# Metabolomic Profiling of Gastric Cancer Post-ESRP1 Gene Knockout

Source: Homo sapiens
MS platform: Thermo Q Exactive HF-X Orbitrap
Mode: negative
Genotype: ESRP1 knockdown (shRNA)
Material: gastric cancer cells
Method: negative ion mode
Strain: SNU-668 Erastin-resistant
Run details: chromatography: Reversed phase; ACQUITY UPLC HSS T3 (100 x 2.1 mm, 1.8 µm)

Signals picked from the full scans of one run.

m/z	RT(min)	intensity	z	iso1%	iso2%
202.0901	5.26	4.4e5	-	-	-
130.9826	5.26	1.5e6	-	-	-
160.8799	5.26	2.9e5	-	-	-
172.8416	5.27	4.6e5	-	-	-
162.7996	5.27	3.4e5	-	-	-
197.7573	5.27	3.4e5	-	-	-
156.8649	5.27	3.1e5	-	-	-
131.8890	5.29	1.4e6	-	-	-
301.1589	5.29	1.3e6	1	17	-
168.9482	5.29	5.7e5	-	-	-
211.8303	5.29	4.2e5	-	-	-
196.9432	5.29	3.0e5	-	-	-
167.8361	5.30	5.3e5	-	-	-
217.1076	5.30	4.7e5	-	-	-
197.7541	5.30	2.9e5	-	-	-
161.8490	5.31	4.2e5	-	-	-
237.0765	5.31	5.8e5	-	-	-
121.0284	5.31	5.4e5	-	-	-
106.9560	5.31	4.0e5	-	-	-
112.9845	5.32	3.6e6	-	-	-
731.2918	5.35	4.2e5	1	46	-
303.1380	5.35	3.0e5	-	-	-
174.8387	5.35	5.6e5	-	-	-
185.0812	5.35	2.8e5	-	-	-
134.8936	5.36	2.7e6	-	-	-
150.9531	5.37	3.6e5	-	-	-
146.8658	5.37	3.0e5	-	-	-
108.9009	5.37	1.5e6	-	-	-
264.1813	5.38	3.2e5	-	-	-
208.8365	5.40	3.0e5	-	-	-
330.9171	5.41	3.2e5	-	-	-
82.9708	5.42	2.2e6	-	-	-
150.9531	5.42	2.9e5	-	-	-
130.0863	5.43	1.8e6	-	-	-
89.0077	5.43	3.2e5	-	-	-
120.9538	5.44	2.3e6	-	-	-
112.9845	5.45	3.4e6	-	-	-
572.2530	5.47	4.8e5	2	68	-
90.9989	5.48	3.2e5	-	-	-
245.1391	5.48	3.1e5	-	-	-
130.0863	5.48	1.7e6	-	-	-
167.8361	5.49	4.9e5	-	-	-
90.9872	5.49	7.6e5	-	-	-
160.8047	5.49	3.2e5	-	-	-
251.9251	5.50	6.9e5	-	-	-
236.9319	5.50	5.1e5	-	-	-
156.8946	5.50	4.4e5	-	-	-
217.0419	5.50	3.3e5	-	-	-
116.9275	5.51	2.1e6	-	-	-
112.9845	5.51	3.1e6	-	-	-
226.0272	5.51	9.0e5	-	-	-
241.0537	5.52	8.8e5	-	-	-
170.8324	5.52	6.8e5	-	-	-
171.8307	5.52	3.9e5	-	-	-
227.9038	5.52	3.0e5	-	-	-
228.0243	5.52	3.1e5	-	-	-
89.0392	5.53	3.2e5	-	-	-
772.3361	5.54	5.8e5	-	-	-
189.1125	5.54	5.1e5	-	-	-
160.9817	5.54	3.7e5	-	-	-
168.8491	5.55	3.1e5	-	-	-
320.8883	5.55	3.6e5	-	-	-
138.9494	5.56	3.1e5	-	-	-
210.0034	5.56	2.8e5	-	-	-
322.8856	5.57	3.4e5	-	-	-
253.9220	5.58	4.7e5	-	-	-
112.9845	5.59	3.5e6	-	-	-
210.9494	5.59	3.0e6	1	17	-
226.9030	5.59	1.1e6	-	-	-
310.7973	5.59	3.0e5	-	-	-
253.8273	5.59	2.8e5	-	-	-
169.8333	5.60	6.9e5	-	-	-
170.8463	5.60	3.0e5	-	-	-
108.9009	5.61	1.7e6	-	-	-
90.9992	5.61	3.3e5	-	-	-
245.8700	5.61	1.9e6	-	-	-
321.2024	5.61	7.6e5	-	-	-
211.9461	5.62	3.6e6	-	-	-
240.0429	5.62	3.0e6	1	14	34
366.8810	5.62	9.3e5	-	-	-
140.9237	5.62	3.3e5	-	-	-
379.9083	5.62	3.3e5	-	-	-
112.9845	5.63	3.4e6	-	-	-
274.9561	5.63	9.5e5	-	-	-
367.8821	5.63	4.2e5	-	-	-
131.9834	5.63	3.2e5	-	-	-
280.9208	5.63	2.4e6	-	-	-
189.1125	5.63	6.7e5	-	-	-
266.9245	5.64	8.5e5	-	-	-
370.8756	5.65	4.0e5	-	-	-
225.9068	5.65	3.2e5	-	-	-
112.9845	5.66	3.5e6	-	-	-
130.9826	5.66	1.6e6	-	-	-
376.9099	5.66	9.5e5	-	-	-
162.8756	5.66	6.0e5	-	-	-
168.8354	5.66	5.0e5	-	-	-
403.9287	5.66	3.2e5	-	-	-
272.9588	5.67	3.6e6	1	27	-
253.9018	5.67	3.2e6	-	-	-
122.9510	5.67	1.1e6	-	-	-
265.9279	5.67	1.0e6	-	-	-
245.1391	5.67	9.9e5	-	-	-
368.8780	5.67	9.3e5	-	-	-
386.9387	5.67	6.4e5	-	-	-
172.8295	5.67	4.4e5	-	-	-
369.8794	5.67	4.2e5	-	-	-
377.9110	5.67	4.2e5	-	-	-
247.8672	5.68	8.0e5	-	-	-
169.9337	5.68	4.1e5	-	-	-
232.9107	5.68	3.2e5	-	-	-
193.0501	5.68	3.0e5	-	-	-
114.9193	5.69	8.8e5	-	-	-
137.9440	5.69	8.8e5	-	-	-
258.8928	5.69	6.4e5	-	-	-
312.8568	5.69	5.4e5	-	-	-
138.8889	5.69	3.7e5	-	-	-
176.9687	5.69	3.7e5	-	-	-
283.9145	5.70	9.4e5	-	-	-
234.9348	5.70	7.5e5	-	-	-
314.8540	5.70	3.3e5	-	-	-
112.9221	5.71	3.5e6	-	-	-
257.8961	5.71	7.4e5	-	-	-
193.9589	5.71	6.3e5	-	-	-
160.8776	5.71	6.0e5	-	-	-
358.8494	5.71	5.4e5	-	-	-
228.8999	5.71	4.4e5	-	-	-
148.9816	5.71	3.3e5	-	-	-
247.0405	5.71	3.1e5	-	-	-
224.9059	5.71	1.2e6	-	-	-
378.9069	5.71	6.3e5	-	-	-
245.0433	5.71	6.1e5	-	-	-
135.8938	5.71	4.7e5	-	-	-
177.9655	5.71	4.5e5	-	-	-
356.8524	5.71	4.5e5	1	37	-
148.9162	5.71	3.1e5	-	-	-
139.9412	5.72	3.9e5	-	-	-
348.8207	5.72	2.9e5	-	-	-
121.9546	5.72	4.0e5	-	-	-
113.9228	5.73	4.9e5	-	-	-
111.9258	5.73	7.5e5	-	-	-
138.9504	5.73	3.8e5	-	-	-
175.9679	5.74	2.8e6	-	-	-
376.2178	5.74	1.1e6	-	-	-
291.9463	5.74	7.9e5	-	-	-
290.9498	5.74	7.7e5	-	-	-
406.1981	5.74	4.7e5	-	-	-
360.8469	5.74	3.5e5	-	-	-
282.9180	5.74	1.1e6	-	-	-
1006.4941	5.74	3.5e5	-	-	-
315.1746	5.75	2.1e6	1	15	-
699.8048	5.75	3.1e5	2	62	-
880.8769	5.76	1.5e6	2	79	-
92.9588	5.76	5.3e5	-	-	-
310.8596	5.76	3.8e5	-	-	-
374.2210	5.77	2.9e6	1	19	-
487.3047	5.77	1.9e6	1	27	32
91.0190	5.77	8.9e5	-	-	-
514.3234	5.77	5.8e5	-	-	-
138.9513	5.77	3.5e5	-	-	-
90.9992	5.77	3.1e5	-	-	-
263.9307	5.78	1.8e6	-	-	-
610.2535	5.78	1.3e6	2	69	-
401.2398	5.78	5.9e5	-	-	-
160.8325	5.78	5.7e5	-	-	-
162.8298	5.78	5.4e5	-	-	-
190.9277	5.78	4.9e5	-	-	-
149.9523	5.78	4.0e5	-	-	-
243.1235	5.78	3.4e5	-	-	-
159.9812	5.78	3.1e5	-	-	-
120.9538	5.78	2.2e6	-	-	-
162.8761	5.78	1.1e6	-	-	-
136.8620	5.78	6.5e5	-	-	-
216.8738	5.78	2.7e5	-	-	-
145.0861	5.79	2.2e6	-	-	-
162.8009	5.79	1.1e6	-	-	-
209.0942	5.79	6.5e5	-	-	-
621.2422	5.79	4.3e5	2	72	-
173.0298	5.79	3.4e5	-	-	-
148.9143	5.79	3.1e5	-	-	-
166.8322	5.80	3.2e6	-	-	-
162.8302	5.80	5.4e5	-	-	-
126.8800	5.80	5.3e5	-	-	-
393.8998	5.80	3.9e5	-	-	-
137.0234	5.80	2.8e5	-	-	-
289.9489	5.81	2.7e6	-	-	-
152.9434	5.81	1.3e6	-	-	-
248.8637	5.81	1.0e6	-	-	-
104.9588	5.81	8.2e5	-	-	-
163.0009	5.81	5.4e5	-	-	-
300.8308	5.81	4.2e5	-	-	-
304.8250	5.81	3.4e5	-	-	-
408.2054	5.81	8.6e5	-	-	-
180.8988	5.81	8.0e5	-	-	-
214.1443	5.81	4.7e5	-	-	-
274.8868	5.81	2.9e5	-	-	-
82.9708	5.82	3.3e6	-	-	-
216.9367	5.82	2.2e6	-	-	-
162.8782	5.82	9.2e5	-	-	-
144.9116	5.82	5.9e5	-	-	-
169.0862	5.82	4.2e5	-	-	-
144.0657	5.82	3.2e5	-	-	-
312.7954	5.82	2.8e5	-	-	-
411.2384	5.82	2.8e5	-	-	-
131.8890	5.83	1.8e6	-	-	-
218.9339	5.83	1.1e6	-	-	-
237.8383	5.83	6.8e5	-	-	-
184.9339	5.83	4.0e5	-	-	-
294.7961	5.83	3.6e5	-	-	-
136.9088	5.83	3.5e5	-	-	-
115.0390	5.83	2.8e5	-	-	-
329.1899	5.84	2.2e6	1	19	-
158.9080	5.84	2.1e6	-	-	-
343.2231	5.84	8.3e5	-	-	-
194.9558	5.84	8.1e5	-	-	-
302.8279	5.84	5.7e5	-	-	-
297.9110	5.84	5.3e5	-	-	-
397.1134	5.84	5.0e5	-	-	-
140.8869	5.84	3.5e5	-	-	-
566.2726	5.84	3.4e5	-	-	-
199.0969	5.84	2.8e5	-	-	-
306.9389	5.85	3.3e6	-	-	-
255.0694	5.85	1.7e6	-	-	-
160.8782	5.85	1.2e6	-	-	-
526.1643	5.85	1.2e6	1	25	-
160.8022	5.85	1.0e6	-	-	-
133.8860	5.85	6.6e5	-	-	-
395.8973	5.85	4.0e5	-	-	-
217.9375	5.85	3.5e5	-	-	-
164.7950	5.85	3.5e5	-	-	-
140.9470	5.85	3.0e5	-	-	-
135.0058	5.85	2.9e5	-	-	-
222.8819	5.85	2.9e5	-	-	-
140.8857	5.85	2.8e5	-	-	-
238.8348	5.86	8.8e5	-	-	-
94.9300	5.86	8.0e5	-	-	-
390.1951	5.86	7.5e5	-	-	-
265.1023	5.86	6.6e5	-	-	-
87.0077	5.86	5.6e5	-	-	-
232.8433	5.86	2.8e6	-	-	-
263.1053	5.86	1.6e6	-	-	-
296.9101	5.86	1.4e6	-	-	-
235.8411	5.86	1.2e6	-	-	-
270.8921	5.86	1.1e6	-	-	-
273.1342	5.86	1.1e6	-	-	-
90.9861	5.86	8.5e5	-	-	-
228.8058	5.86	4.9e5	-	-	-
196.8790	5.86	4.8e5	-	-	-
117.0183	5.86	3.8e5	-	-	-
182.9386	5.86	3.3e5	-	-	-
188.8472	5.86	3.0e5	-	-	-
300.9049	5.86	2.9e5	-	-	-
155.9453	5.86	2.9e5	-	-	-
236.8376	5.87	2.8e6	-	-	-
129.8919	5.87	1.8e6	-	-	-
208.9049	5.87	1.7e6	-	-	-
201.1126	5.87	1.6e6	-	-	-
273.8857	5.87	1.3e6	-	-	-
160.8803	5.87	9.0e5	-	-	-
233.8440	5.87	8.2e5	-	-	-
222.8144	5.87	7.6e5	-	-	-
253.8278	5.87	4.8e5	-	-	-
125.0962	5.87	4.1e5	-	-	-
343.2122	5.87	3.4e5	-	-	-
223.8152	5.87	2.9e5	-	-	-
206.9078	5.88	2.2e6	-	-	-
224.8115	5.88	1.5e6	1	22	80
263.8568	5.88	1.1e6	-	-	-
154.9692	5.88	8.9e5	-	-	-
266.8640	5.88	7.2e5	-	-	-
210.9021	5.88	5.9e5	-	-	-
96.9271	5.88	5.9e5	-	-	-
262.8604	5.88	5.8e5	-	-	-
233.9269	5.88	5.7e5	-	-	-
288.8786	5.88	5.3e5	-	-	-
286.8813	5.88	4.8e5	-	-	-
254.8379	5.88	4.8e5	-	-	-
258.8321	5.88	4.5e5	-	-	-
163.1119	5.88	4.4e5	-	-	-
284.7673	5.88	4.1e5	-	-	-
292.7992	5.88	3.9e5	-	-	-
259.8624	5.89	1.5e6	1	30	110
298.9073	5.89	8.9e5	-	-	-
198.8761	5.89	4.4e5	-	-	-
367.2118	5.89	4.1e5	-	-	-
313.1113	5.89	3.2e5	-	-	-
184.9724	5.89	3.1e5	-	-	-
409.2225	5.89	2.9e5	-	-	-
140.9487	5.89	2.8e5	-	-	-
186.9239	5.90	2.9e6	-	-	-
308.9361	5.90	8.8e5	1	18	-
319.9257	5.90	7.9e5	-	-	-
321.9226	5.90	6.5e5	-	-	-
182.8853	5.90	6.4e5	-	-	-
264.8668	5.90	5.4e5	-	-	-
349.1998	5.90	4.7e5	-	-	-
228.1600	5.90	3.6e5	-	-	-
278.8498	5.90	3.3e5	-	-	-
108.9008	5.90	2.6e6	-	-	-
171.1019	5.90	7.4e5	-	-	-
357.0611	5.90	3.0e5	-	-	-
152.9720	5.91	1.1e6	-	-	-
251.8307	5.91	7.3e5	-	-	-
249.8336	5.91	4.7e5	-	-	-
282.7703	5.91	4.7e5	-	-	-
367.1578	5.91	4.6e5	-	-	-
213.1127	5.91	4.6e5	-	-	-
173.0811	5.91	3.2e5	-	-	-
184.8794	5.91	3.2e5	-	-	-
269.0851	5.92	2.0e6	1	16	-
134.8826	5.92	1.0e6	-	-	-
256.8351	5.92	7.7e5	-	-	-
227.1284	5.92	5.8e5	-	-	-
246.8061	5.92	5.8e5	-	-	-
161.9019	5.92	4.5e5	-	-	-
306.7619	5.92	4.1e5	-	-	-
357.1735	5.92	3.2e5	-	-	-
283.1548	5.92	3.0e5	-	-	-
215.1283	5.93	1.1e6	-	-	-
204.7907	5.93	8.4e5	-	-	-
667.1888	5.93	5.3e5	1	56	-
303.0944	5.93	3.4e5	-	-	-
207.9086	5.93	3.3e5	-	-	-
272.8091	5.93	3.2e5	-	-	-
209.9283	5.93	3.0e5	-	-	-
124.8902	5.93	3.0e5	-	-	-
235.9243	5.93	2.9e5	-	-	-
707.1781	5.94	1.4e6	1	54	26
369.2279	5.94	1.1e6	1	23	-
307.9399	5.94	8.7e5	-	-	-
141.8671	5.94	7.7e5	-	-	-
159.8778	5.94	7.4e5	-	-	-
203.8436	5.94	7.1e5	-	-	-
75.0076	5.94	4.4e5	-	-	-
327.1266	5.94	4.2e5	-	-	-
160.8344	5.94	3.5e5	-	-	-
76.1333	5.94	3.5e5	-	-	-
151.8732	5.94	2.8e5	-	-	-
210.0073	5.94	1.5e6	-	-	-
209.9581	5.94	8.8e5	-	-	-
278.1525	5.94	5.0e5	-	-	-
159.1018	5.94	4.6e5	-	-	-
248.8033	5.94	3.9e5	-	-	-
244.8091	5.94	3.1e5	-	-	-
155.9465	5.94	3.0e5	-	-	-
184.8813	5.94	3.0e5	-	-	-
283.8540	5.94	2.9e5	-	-	-
183.1383	5.95	4.9e5	-	-	-
641.2096	5.95	3.4e5	-	-	-
110.9249	5.96	3.2e6	-	-	-
371.2434	5.96	7.6e5	-	-	-
325.1474	5.96	7.3e5	-	-	-
184.9340	5.96	6.6e5	-	-	-
327.2173	5.96	4.7e5	-	-	-
165.1276	5.96	4.6e5	-	-	-
144.0445	5.96	4.2e5	-	-	-
322.7358	5.96	3.3e5	-	-	-
445.9743	5.96	2.8e5	-	-	-
369.0419	5.97	3.4e6	1	23	-
329.2330	5.97	3.1e6	1	23	-
177.0913	5.97	2.9e6	-	-	-
121.0284	5.97	2.8e6	1	11	-
325.0331	5.97	2.6e6	-	-	-
289.0692	5.97	2.5e6	-	-	-
342.0231	5.97	1.8e6	1	24	39
385.9169	5.97	1.8e6	-	-	-
393.0205	5.97	1.2e6	-	-	-
318.9984	5.97	1.1e6	-	-	-
327.0303	5.97	9.9e5	-	-	-
295.0142	5.97	9.3e5	-	-	-
456.0032	5.97	9.3e5	-	-	-
382.9913	5.97	8.6e5	-	-	-
335.0619	5.97	8.5e5	-	-	-
134.0363	5.97	8.4e5	-	-	-
91.0181	5.97	8.2e5	-	-	-
483.0219	5.97	8.1e5	-	-	-
306.0591	5.97	6.6e5	-	-	-
164.9631	5.97	6.6e5	-	-	-
267.0873	5.97	6.5e5	-	-	-
207.0658	5.97	6.4e5	-	-	-
458.0007	5.97	6.2e5	-	-	-
428.9839	5.97	6.2e5	-	-	-
147.0806	5.97	5.8e5	-	-	-
352.0521	5.97	5.7e5	-	-	-
346.9544	5.97	5.6e5	-	-	-
393.2278	5.97	5.5e5	-	-	-
341.1424	5.97	5.5e5	-	-	-
430.9817	5.97	5.5e5	-	-	-
188.0346	5.97	5.2e5	-	-	-
395.2432	5.97	4.8e5	-	-	-
395.0173	5.97	4.7e5	-	-	-
365.2095	5.97	4.4e5	-	-	-
384.9887	5.97	4.4e5	-	-	-
93.0335	5.97	3.7e5	-	-	-
439.0129	5.97	2.9e5	-	-	-
283.1006	5.98	1.7e6	-	-	-
111.0189	5.98	1.7e6	-	-	-
143.8642	5.98	5.4e5	-	-	-
248.0797	5.98	4.8e5	-	-	-
415.2628	5.98	4.2e5	-	-	-
156.9074	5.98	2.8e5	-	-	-
